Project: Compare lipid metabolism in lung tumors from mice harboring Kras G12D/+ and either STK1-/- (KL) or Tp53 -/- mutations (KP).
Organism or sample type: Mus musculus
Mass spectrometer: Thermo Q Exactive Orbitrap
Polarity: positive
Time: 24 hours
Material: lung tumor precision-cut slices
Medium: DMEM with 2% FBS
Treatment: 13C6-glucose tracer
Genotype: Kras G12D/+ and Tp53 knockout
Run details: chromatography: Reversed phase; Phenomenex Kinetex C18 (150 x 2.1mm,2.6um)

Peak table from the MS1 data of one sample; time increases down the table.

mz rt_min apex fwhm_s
684.626 14.68 5.8e5 8
920.711 14.69 2.9e6 11
873.705 14.69 2.5e6 20
929.778 14.69 1.8e6 14
1000.832 14.69 1.5e6 22
1397.950 14.69 8.0e5 10
622.577 14.69 6.8e5 12
644.634 14.70 5.1e6 7
927.741 14.70 2.7e6 21
844.685 14.70 9.1e5 9
878.727 14.71 9.8e5 25
925.727 14.71 8.6e5 6
669.613 14.71 6.5e5 14
870.695 14.71 6.5e6 21
941.742 14.71 4.9e6 11
551.503 14.71 3.4e6 26
666.603 14.71 1.6e6 14
930.781 14.71 6.9e5 7
943.715 14.71 6.0e5 19
928.774 14.72 2.3e6 19
824.673 14.72 2.2e6 10
826.741 14.72 1.8e6 12
977.836 14.72 1.3e6 21
704.633 14.72 8.6e5 9
1414.976 14.72 8.5e5 9
948.704 14.72 6.9e5 8
1398.952 14.72 6.3e5 8
1706.447 14.72 6.2e5 14
925.707 14.72 5.8e5 6
825.738 14.73 2.0e6 12
953.758 14.73 8.9e5 27
945.694 14.73 6.1e5 8
940.739 14.74 6.6e6 12
830.755 14.74 8.7e5 11
827.743 14.75 1.9e6 11
667.606 14.75 6.1e5 15
925.795 14.76 2.1e6 20
1002.844 14.76 6.6e5 28
908.767 14.77 1.7e6 24
824.735 14.77 1.4e6 9
954.829 14.77 3.4e6 24
929.748 14.77 7.7e5 6
1077.921 14.77 6.8e5 12
1780.462 14.77 6.2e5 15
917.699 14.78 6.1e6 22
890.724 14.78 1.9e6 9
939.795 14.79 1.7e6 18
648.593 14.79 1.6e6 6
821.663 14.79 1.4e6 10
623.503 14.79 1.2e6 17
1001.836 14.79 1.1e6 26
878.763 14.79 1.1e6 11
782.569 14.79 7.9e5 27
914.848 14.80 1.5e6 18
1775.508 14.80 6.9e5 10
1702.497 14.80 6.5e5 9
828.684 14.81 9.2e5 9
880.748 14.81 6.8e5 13
676.660 14.82 6.6e6 6
908.827 14.82 2.1e6 20
1075.914 14.82 2.0e6 18
927.784 14.82 2.0e6 19
877.762 14.82 1.4e6 19
916.854 14.82 8.8e5 15
1781.466 14.82 8.4e5 15
624.592 14.83 1.5e6 9
660.665 14.83 1.5e6 7
905.817 14.84 5.5e6 24
862.711 14.84 4.6e6 7
552.507 14.84 1.4e6 23
607.566 14.84 8.0e5 6
822.721 14.84 4.5e6 6
828.739 14.84 4.2e6 7
911.840 14.84 1.6e6 19
678.677 14.84 8.8e5 5
850.763 14.85 3.3e6 7
981.279 14.85 2.2e6 6
909.831 14.85 2.1e6 18
913.844 14.85 1.8e6 20
832.752 14.85 1.0e6 5
909.770 14.85 9.9e5 22
938.792 14.86 2.4e6 21
980.278 14.86 2.1e6 7
834.755 14.86 6.8e5 18
854.776 14.86 6.5e5 7
926.781 14.87 3.0e6 20
879.744 14.87 9.8e5 9
871.679 14.88 9.1e5 16
911.790 14.89 1.7e6 23
874.751 14.89 9.4e5 13
804.685 14.89 6.4e5 14
858.695 14.89 5.9e5 8
905.757 14.90 2.7e6 22
912.842 14.90 2.2e6 18
915.851 14.90 1.2e6 19
894.746 14.91 3.3e6 19
906.820 14.91 2.9e6 21
910.837 14.91 2.0e6 18
833.733 14.91 1.3e6 32
692.619 14.91 7.3e5 9
